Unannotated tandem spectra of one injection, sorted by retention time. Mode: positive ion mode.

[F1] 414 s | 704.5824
{"peakList": [[124.9978,382],[132.1078,619],[152.9668,474],[164.0119,401],[184.0748,10000],[186.0800,419],[256.0682,419],[278.2235,638],[294.3076,437],[299.1601,401],[310.3229,601],[313.2638,401],[313.9487,492],[323.3023,528],[327.2251,382],[346.1717,656],[416.1926,729],[419.1460,674],[429.9759,729],[473.3065,419],[548.5436,382],[566.5701,1366],[584.2936,401],[587.3251,382],[641.0754,565],[647.4897,474],[702.5306,583],[704.5927,801]]}

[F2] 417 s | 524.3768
{"peakList": [[88.0393,414],[104.1092,972],[105.1108,255],[118.0868,207],[125.0017,1052],[127.1332,215],[167.9833,279],[173.0192,390],[179.0126,199],[181.0320,279],[184.0753,5786],[229.1341,279],[254.1445,231],[341.3063,2128],[354.2970,390],[379.3322,239],[419.2478,199],[420.2380,335],[421.2738,693],[506.3619,414],[507.3572,271],[508.2917,231],[508.3223,550],[520.3332,263],[521.3633,247],[522.3560,319],[522.5911,287],[524.3747,10000]]}

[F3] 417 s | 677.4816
{"peakList": [[176.9963,862],[244.9149,1035],[260.2366,966],[278.2884,897],[282.2820,724],[288.0266,655],[299.9371,862],[326.3002,828],[337.1119,759],[354.2992,897],[385.4465,1035],[397.1514,690],[399.3117,724],[424.2643,1069],[463.2792,621],[492.1682,621],[500.1994,655],[504.9628,828],[531.2601,724],[536.5108,897],[537.4883,2656],[538.5117,1586],[539.5296,1138],[590.8726,724],[610.9956,690],[637.8852,1000],[662.4048,966],[677.4880,10000]]}

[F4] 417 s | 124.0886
{"peakList": [[83.0653,738],[102.0976,942],[124.0882,10000]]}

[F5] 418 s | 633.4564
{"peakList": [[122.0605,407],[130.0855,509],[136.0779,492],[178.1183,391],[191.0710,543],[225.1667,391],[250.0209,356],[264.2746,509],[267.2466,441],[293.0997,458],[306.0075,492],[324.1049,391],[330.0691,441],[335.1618,424],[337.1046,441],[368.0190,340],[378.3365,424],[413.1757,356],[438.8601,374],[443.3496,374],[450.6610,424],[455.3322,356],[473.3385,340],[554.3276,340],[557.5432,526],[619.4355,475],[630.5068,611],[633.4602,10000]]}

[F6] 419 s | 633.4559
{"peakList": [[130.0511,387],[170.0987,528],[170.9749,387],[215.0799,458],[224.9378,405],[247.0385,334],[264.1606,352],[264.2616,458],[268.1631,352],[274.0935,317],[282.2788,405],[298.3304,493],[333.1859,317],[367.1947,317],[427.2643,475],[434.1308,370],[438.2472,493],[459.2547,387],[490.8196,528],[493.7818,440],[494.4840,405],[515.3454,352],[525.1842,511],[535.2627,563],[553.3067,475],[608.0004,370],[613.4314,440],[633.4599,10000]]}

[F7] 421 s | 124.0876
{"peakList": [[123.0934,1315],[124.0382,643],[124.0875,10000]]}

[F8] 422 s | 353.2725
{"peakList": [[75.0251,231],[77.0060,318],[83.0848,193],[84.0874,212],[93.0354,193],[99.1231,183],[123.0262,164],[147.0838,241],[149.1360,279],[158.9592,183],[163.1461,231],[173.1372,260],[184.0780,193],[195.1743,212],[209.1162,212],[219.1818,173],[226.9547,279],[231.1346,212],[264.2363,164],[287.2009,183],[295.1189,202],[311.9476,327],[313.2529,193],[313.2879,308],[331.3053,1396],[349.3172,222],[351.2321,569],[353.2690,10000]]}

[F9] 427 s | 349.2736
{"peakList": [[103.0761,402],[123.0922,550],[148.0952,444],[232.0292,423],[279.1396,381],[284.3130,972],[321.2024,359],[347.3507,444],[349.2705,10000]]}

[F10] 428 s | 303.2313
{"peakList": [[122.1059,614],[131.0857,614],[133.1043,665],[140.9048,665],[217.1603,537],[235.1795,614],[245.1357,640],[246.1315,511],[247.0693,588],[256.2325,767],[258.2091,563],[259.9834,435],[263.2416,870],[301.1469,435],[301.1829,461],[303.2292,10000]]}

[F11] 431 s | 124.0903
{"peakList": [[80.0484,484],[124.0875,10000]]}

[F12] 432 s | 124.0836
{"peakList": [[84.0680,10000]]}

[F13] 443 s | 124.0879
{"peakList": [[83.0621,856],[115.9024,345],[116.9751,405],[124.0889,10000]]}

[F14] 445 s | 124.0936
{"peakList": [[83.0646,7372],[115.9706,10000],[116.9731,6581]]}

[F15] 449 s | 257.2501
{"peakList": [[83.0396,984],[85.0304,825],[85.0980,540],[89.0622,1809],[95.0823,1587],[97.0971,825],[99.1167,603],[103.0777,793],[109.1041,762],[111.1183,698],[119.0819,952],[120.9919,825],[121.1019,793],[123.1213,889],[125.0948,571],[131.1097,825],[143.9783,825],[144.1044,1143],[145.1012,1111],[153.1295,952],[171.1395,793],[177.1630,635],[201.1871,793],[204.8854,952],[219.2152,508],[235.8725,667],[240.1521,540],[257.2469,10000]]}

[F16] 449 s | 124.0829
{"peakList": [[115.9588,10000]]}

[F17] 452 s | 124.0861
{"peakList": [[83.0605,558],[124.0873,10000]]}

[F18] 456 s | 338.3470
{"peakList": [[225.2276,7585],[237.2460,6551],[276.0303,8625],[291.2279,8966],[295.1559,7585],[321.3192,7585],[324.2796,10000],[336.3176,6898],[336.3534,5520],[338.3438,6207]]}

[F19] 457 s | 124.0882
{"peakList": [[83.0605,240],[86.0860,347],[90.9478,254],[102.9576,280],[107.0625,681],[124.0879,10000]]}

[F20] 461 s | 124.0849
{"peakList": [[84.0433,503],[107.0597,296],[124.0875,10000]]}

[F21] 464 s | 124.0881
{"peakList": [[123.0927,1250],[123.1223,274],[123.9617,183],[124.0877,10000]]}

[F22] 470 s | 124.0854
{"peakList": [[116.9695,267],[124.0873,10000]]}

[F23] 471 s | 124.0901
{"peakList": [[76.9941,103],[83.0603,144],[84.0440,144],[85.8758,82],[92.9499,93],[115.9570,139],[116.9706,129],[120.9789,144],[122.0967,119],[124.0872,10000]]}

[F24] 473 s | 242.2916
{"peakList": [[99.1159,10000],[113.1352,6381],[149.1317,5104],[183.0847,5104],[185.1856,7446]]}

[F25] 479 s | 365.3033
{"peakList": [[80.9485,696],[90.9754,446],[123.1163,891],[149.0230,1309],[177.0904,1058],[180.9117,529],[181.0971,529],[184.0750,501],[184.9803,474],[205.8884,780],[252.8729,557],[260.1387,668],[320.8612,807],[361.8792,474],[363.1845,501],[365.3009,10000]]}

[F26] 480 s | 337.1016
{"peakList": [[96.9283,404],[185.8916,435],[198.9207,373],[202.8977,311],[204.8898,327],[208.9661,560],[212.2126,435],[212.8778,482],[308.8989,700],[317.0709,327],[317.2975,264],[319.3016,327],[321.2451,389],[335.1630,342],[335.1951,529],[337.1050,10000]]}

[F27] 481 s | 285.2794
{"peakList": [[83.0489,693],[83.0849,903],[85.1017,602],[97.0660,903],[99.1091,572],[103.0792,994],[113.0623,723],[116.9678,632],[121.0636,663],[125.1355,542],[129.1284,813],[136.1214,572],[150.1035,632],[159.1276,903],[161.9802,1024],[187.1962,994],[191.1846,813],[201.1868,663],[205.1808,783],[206.1860,572],[220.0486,873],[231.8967,542],[240.1166,632],[243.2279,542],[244.0985,512],[285.2823,10000]]}

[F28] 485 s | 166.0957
{"peakList": [[108.0623,966],[115.9676,795],[120.0826,454],[122.9795,739],[124.0872,7217],[125.0833,710],[148.0848,511],[150.0970,1080],[166.0968,10000]]}

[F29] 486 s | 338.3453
{"peakList": [[151.0748,544],[159.1160,662],[169.0345,449],[184.8830,473],[192.1874,497],[200.8944,449],[210.1316,591],[219.1432,757],[231.9509,520],[242.7997,638],[253.1631,544],[298.2732,567],[298.3110,10000],[299.3133,1608],[309.8994,804],[317.7599,1088],[320.2908,426],[336.2620,662],[338.3434,757]]}

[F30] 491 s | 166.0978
{"peakList": [[87.0498,1212],[122.0687,688],[124.0876,8979],[125.0296,606],[125.0527,579],[125.0860,1212],[148.0934,881],[149.0764,909],[166.0992,10000]]}

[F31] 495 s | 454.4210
{"peakList": [[80.9488,584],[122.1003,632],[129.9833,827],[138.1291,4307],[155.0087,681],[166.1200,1825],[184.1334,6592],[191.8995,535],[206.1185,414],[216.9263,560],[251.0536,584],[268.3004,997],[270.3136,5742],[270.8520,438],[271.3230,2725],[286.9898,535],[307.1680,438],[335.8756,462],[338.1966,560],[338.3399,438],[395.1690,487],[408.4246,1654],[409.4370,608],[436.4133,10000],[437.4200,2288],[438.3725,535],[451.2427,487],[454.4262,6738]]}

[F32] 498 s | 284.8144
{"peakList": [[80.9476,2741],[84.0815,5890],[85.1033,2192],[97.0631,2878],[109.1038,2466],[112.1100,3289],[115.9610,2741],[140.1195,3563],[148.9333,3426],[161.0246,3700],[191.1779,2466],[193.0770,2329],[228.8972,3563],[233.8986,7401],[238.8496,2741],[243.8816,2329],[251.9062,10000],[257.1050,3700],[261.8720,2192],[261.8960,2603],[262.0765,4247],[262.9251,4658],[266.2318,3975],[267.2902,3426],[268.1941,2603],[281.8312,2192],[283.2673,4247]]}

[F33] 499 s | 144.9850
{"peakList": [[86.0584,536],[119.9743,721],[121.9661,10000],[131.9670,1134],[144.9833,1196]]}

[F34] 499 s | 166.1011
{"peakList": [[80.9491,580],[84.0438,688],[102.0890,797],[124.0864,10000],[125.0836,1666],[148.0677,688]]}

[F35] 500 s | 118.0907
{"peakList": [[94.9433,724],[118.0868,10000]]}

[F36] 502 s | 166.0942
{"peakList": [[84.0423,883],[108.0600,475],[123.0959,611],[124.0883,8574],[125.0724,814],[125.1084,385],[148.0902,1855],[149.0107,475],[151.0540,905],[166.0978,10000]]}

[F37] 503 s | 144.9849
{"peakList": [[104.0460,386],[121.9324,460],[121.9661,10000],[122.9687,607],[125.0689,404],[131.9632,2869],[144.9850,2500]]}

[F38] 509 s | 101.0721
{"peakList": [[100.0741,1735],[100.1121,1126],[100.6213,563],[101.0708,10000]]}

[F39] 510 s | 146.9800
{"peakList": [[104.0451,1212],[106.0609,670],[107.0614,593],[121.0758,721],[121.9658,412],[123.9646,10000],[133.9268,412],[133.9623,1624],[146.9794,1855]]}

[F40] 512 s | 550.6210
{"peakList": [[179.1472,2625],[190.8989,2525],[200.9732,2727],[207.2070,3130],[217.1205,2525],[225.1157,2424],[247.8308,2324],[249.0669,3232],[279.1896,2424],[281.1413,2727],[285.8149,3232],[296.3333,4041],[298.3395,10000],[299.3499,6969],[329.2929,3031],[360.9043,2829],[469.7810,2424],[484.9452,2727],[493.8121,2727],[501.3280,2829],[503.3218,2424],[527.1528,2727],[530.4835,2222],[548.2175,2625],[548.4261,2727],[548.5067,7071],[548.5576,3031],[548.6136,2324]]}

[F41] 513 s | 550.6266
{"peakList": [[83.0596,279],[99.0753,197],[149.1345,271],[155.0691,205],[184.0717,181],[184.8975,222],[186.1132,246],[252.8761,287],[275.1752,181],[282.2856,238],[284.8188,181],[289.1466,230],[296.2586,353],[298.3452,550],[299.3023,476],[299.3556,304],[341.1849,197],[376.3053,205],[384.7596,255],[479.8557,164],[502.3895,213],[505.3216,172],[517.3370,197],[525.2542,181],[540.7697,263],[547.5012,197],[548.4932,230],[550.6307,10000]]}

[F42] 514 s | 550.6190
{"peakList": [[99.0977,1710],[117.0896,1555],[117.9600,1243],[118.9700,1243],[146.1131,1295],[147.9262,1243],[184.8906,2176],[213.9936,1762],[223.1003,1347],[233.0301,1243],[233.1812,2228],[242.8600,1399],[252.8357,1192],[271.1486,1607],[273.1927,1917],[282.2804,1917],[298.3518,10000],[299.3506,1969],[303.8266,1450],[344.7687,1243],[390.2620,1243],[403.7383,1399],[434.8556,1295],[522.1437,1865],[536.4954,1450],[537.5048,1347],[547.3596,1969],[548.1485,1450]]}

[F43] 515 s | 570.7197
{"peakList": [[81.0321,369],[99.0815,568],[115.0833,553],[183.1160,399],[186.1265,538],[215.1418,645],[244.1694,399],[265.2563,430],[267.1714,538],[282.2814,891],[284.8207,461],[300.2802,584],[371.1641,384],[388.8431,384],[400.7437,492],[448.3006,461],[454.8773,430],[455.3150,430],[478.9909,461],[514.4637,461],[545.1565,446],[548.4390,430],[551.4067,507],[556.5077,384],[565.5546,568],[568.3044,415],[568.5641,1321],[570.7209,10000]]}

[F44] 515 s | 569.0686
{"peakList": [[90.9776,2578],[133.0512,2474],[164.9201,2062],[173.9743,2578],[184.8868,5669],[186.1240,10000],[205.0735,2166],[215.1399,6289],[226.9578,2371],[232.8696,2578],[247.8316,2268],[249.9124,2062],[282.2798,6392],[384.7662,2062],[393.0712,2886],[395.0156,2371],[410.7739,2062],[430.8300,3298],[481.8256,3298],[505.2329,3093],[510.2679,2474],[564.3909,2371],[566.5662,2886],[566.6475,2578],[567.4337,2991]]}

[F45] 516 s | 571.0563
{"peakList": [[81.0283,612],[117.0927,1185],[200.9526,440],[215.1442,545],[233.1792,334],[244.1715,842],[248.1620,344],[261.0972,277],[267.1741,937],[271.2704,316],[273.1886,899],[306.0009,277],[310.3159,402],[354.8023,334],[371.2492,287],[395.1262,411],[431.8726,277],[441.2780,306],[470.9224,382],[524.8222,287],[554.2136,344],[568.5743,870],[571.0572,10000]]}

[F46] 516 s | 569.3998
{"peakList": [[79.0549,6296],[82.0349,5370],[175.2197,8889],[179.0718,5926],[184.8857,9818],[215.1437,6855],[223.1411,5370],[226.9554,6484],[228.9928,5000],[233.1828,5926],[240.2665,5556],[244.1651,8519],[281.3029,7595],[282.2861,10000],[284.8190,6296],[302.2035,6855],[305.1092,7595],[311.2696,5185],[342.7886,7778],[350.1593,5370],[352.8023,5370],[389.2631,5556],[399.7414,5185],[400.7569,5185],[427.7148,5000],[469.2891,5000],[545.3586,6114],[565.0623,5185]]}

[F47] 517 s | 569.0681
{"peakList": [[117.0933,5659],[149.9793,3948],[165.1024,5659],[184.8887,6841],[186.1287,10000],[186.8901,3684],[190.9057,4211],[215.1404,4868],[228.8150,3816],[233.0238,3684],[244.1629,3816],[273.1821,4736],[284.8181,4211],[301.2939,6577],[302.0952,3684],[310.3133,5791],[347.8350,4868],[487.3253,5659],[490.2063,4211],[493.9082,4473],[507.3010,4211],[510.3018,3684],[513.3319,3948],[546.5613,4473],[556.2186,4604],[566.3868,4604],[566.5815,3948],[566.6396,4211]]}

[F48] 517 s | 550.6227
{"peakList": [[82.9502,269],[90.9762,228],[104.8916,317],[115.0804,269],[115.9611,203],[117.0912,822],[128.9506,228],[157.1249,211],[163.0748,171],[171.0608,171],[175.1385,252],[186.1221,211],[233.1792,423],[235.1836,171],[258.1709,260],[260.8209,163],[296.2584,317],[298.3459,781],[299.2731,220],[313.2713,211],[354.8025,220],[385.8142,187],[438.3136,211],[464.8521,179],[535.5085,187],[546.1185,171],[548.4117,293],[550.6288,10000]]}

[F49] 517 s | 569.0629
{"peakList": [[117.0939,10000],[173.1101,2419],[175.1371,3064],[186.1258,5322],[215.1404,4597],[226.9539,3386],[244.1713,3953],[273.1920,5000],[282.2769,6128],[284.8232,5083],[291.2121,3145],[325.8485,2419],[352.7845,5244],[553.3762,2822],[554.3837,3306],[565.5622,2742],[566.5690,5483],[567.3685,3064],[569.0603,2500]]}

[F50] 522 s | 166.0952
{"peakList": [[83.0589,511],[107.0609,375],[120.0809,784],[124.0874,10000],[125.0821,409],[148.0917,715],[149.0869,511],[166.0983,7734]]}

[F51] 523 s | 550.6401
{"peakList": [[80.9399,1566],[83.0857,1385],[100.0753,1204],[118.0928,1807],[130.0854,1445],[137.1054,1204],[184.8905,2771],[225.0171,1385],[287.8111,1264],[291.2258,1445],[298.3506,10000],[299.3473,1445],[326.8608,1264],[336.1848,1204],[346.8041,1445],[356.1828,1747],[384.7519,1505],[396.7474,1566],[416.9645,1144],[453.3860,1204],[488.8770,1807],[493.9964,1385],[506.6694,1204],[528.4789,1325],[537.9656,2228],[547.4940,1264],[548.3945,1867],[548.8196,1144]]}

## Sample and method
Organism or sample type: Homo sapiens
Acquired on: impact
Method: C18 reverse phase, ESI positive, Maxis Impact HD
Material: feces
Clinical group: healthy
Extract: ethanol-water (9:1)
Time: day 18
Project: Malawi Legume Study
